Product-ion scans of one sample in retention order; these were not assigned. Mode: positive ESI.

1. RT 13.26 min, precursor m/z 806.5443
103.0869 : 4
140.0627 : 3
155.2014 : 4
186.8921 : 3
204.1414 : 3
230.7589 : 3
301.7886 : 3
320.2557 : 65
431.0244 : 3
442.3201 : 4
455.3811 : 3
479.1715 : 4
509.2792 : 100
531.2604 : 7
607.5546 : 5
651.4805 : 3
693.1902 : 4
719.4588 : 11

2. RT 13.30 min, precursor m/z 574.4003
269.2589 : 24
275.2456 : 20
320.3120 : 23
339.2668 : 18
342.8528 : 33
380.7576 : 20
403.1022 : 23
431.4039 : 29
458.3083 : 17
487.4291 : 51
490.1540 : 20
500.4314 : 22
516.4464 : 23
530.4772 : 27
532.5227 : 17
534.5963 : 21
556.5513 : 100
557.4429 : 86

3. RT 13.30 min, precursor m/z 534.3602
100.0090 : 1
155.1842 : 1
190.1007 : 1
252.2115 : 1
279.7892 : 1
304.9425 : 1
319.1089 : 4
320.1125 : 13
321.1154 : 11
358.6580 : 1
375.1711 : 20
376.1748 : 84
377.1778 : 100
432.2375 : 14
433.2406 : 34
433.3270 : 1
433.3578 : 1
489.3033 : 5

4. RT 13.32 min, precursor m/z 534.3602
377.2705 : 2
431.3548 : 2
432.2909 : 10
433.3027 : 17
487.7514 : 1
488.4140 : 15
489.3772 : 100
490.2854 : 1
516.5169 : 1

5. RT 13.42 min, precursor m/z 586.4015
195.0639 : 32
299.2420 : 21
382.2992 : 14
431.2661 : 32
440.5233 : 25
454.3645 : 15
487.4293 : 100
523.5078 : 21
525.6558 : 18
526.3632 : 58
527.3729 : 14
544.5363 : 24
547.5055 : 35
551.3762 : 24
558.5485 : 17
564.6314 : 19
568.6079 : 58
569.5421 : 100

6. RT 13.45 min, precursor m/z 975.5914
263.0880 : 8
319.1124 : 10
320.0416 : 8
321.3182 : 3
375.2207 : 59
376.1946 : 48
377.2261 : 15
431.2365 : 24
432.3120 : 51
433.2386 : 10
466.5138 : 3
486.6976 : 5
487.3788 : 60
488.3026 : 100
489.3650 : 45
678.2211 : 2
890.6453 : 4
913.5707 : 2

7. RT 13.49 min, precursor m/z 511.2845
246.1180 : 5
279.3329 : 4
351.3102 : 4
379.3563 : 10
423.3748 : 5
437.4461 : 4
451.3685 : 9
453.4836 : 19
454.3056 : 100
455.3374 : 55
456.2713 : 7
475.4169 : 10
476.3323 : 5
493.4394 : 33
494.5136 : 6
502.9977 : 19

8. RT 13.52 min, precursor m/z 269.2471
95.0851 : 29
97.1008 : 17
109.1009 : 100
111.1168 : 34
121.1009 : 16
123.1167 : 96
127.1117 : 43
135.1166 : 19
137.1324 : 68
149.1323 : 43
151.1483 : 26
163.1482 : 45
165.1639 : 12
177.1639 : 28
191.1794 : 66
193.1951 : 22
233.2263 : 64
269.2447 : 85

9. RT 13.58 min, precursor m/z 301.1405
125.1013 : 13
140.1210 : 100
148.1483 : 13
149.0605 : 14
179.2075 : 23
187.1063 : 36
231.1517 : 34
240.7317 : 21
243.1334 : 39
245.1847 : 79
255.2543 : 49
257.2388 : 15
263.9584 : 50
265.1309 : 24
269.2896 : 15
273.3315 : 13
283.3072 : 100
284.2823 : 31

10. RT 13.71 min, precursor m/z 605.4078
135.0643 : 1
165.0917 : 1
247.2321 : 1
265.2826 : 10
267.2549 : 3
509.3464 : 2
531.5533 : 1
543.3362 : 1
546.3494 : 16
547.4171 : 100
563.2184 : 1
587.4656 : 3
588.4843 : 2
596.9556 : 2

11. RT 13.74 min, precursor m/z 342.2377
109.0862 : 9
142.0374 : 4
190.0819 : 5
221.2178 : 8
227.2069 : 3
248.2860 : 3
252.2203 : 6
286.1883 : 6
296.7308 : 14
300.2682 : 6
304.3701 : 4
306.3813 : 10
309.2354 : 4
310.1730 : 7
313.2945 : 3
324.3258 : 100
325.2773 : 15
340.3590 : 27

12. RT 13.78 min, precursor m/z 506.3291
128.9534 : 8
164.9206 : 5
182.8470 : 2
186.9114 : 3
219.2471 : 2
271.0232 : 2
295.8497 : 2
319.1091 : 3
320.1119 : 7
321.1161 : 8
375.1719 : 10
376.1747 : 60
377.1779 : 100
394.4835 : 2
415.2641 : 2
432.2372 : 14
433.2399 : 55
489.3033 : 12

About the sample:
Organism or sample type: Homo sapiens
Acquired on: LTQ Orbitrap Velos
Run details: method: lipidomics, positive mode; time: 18 hours; treatment: MERS-CoV delta4b mutant infection; material: Calu-3 2B4 cells
Dataset: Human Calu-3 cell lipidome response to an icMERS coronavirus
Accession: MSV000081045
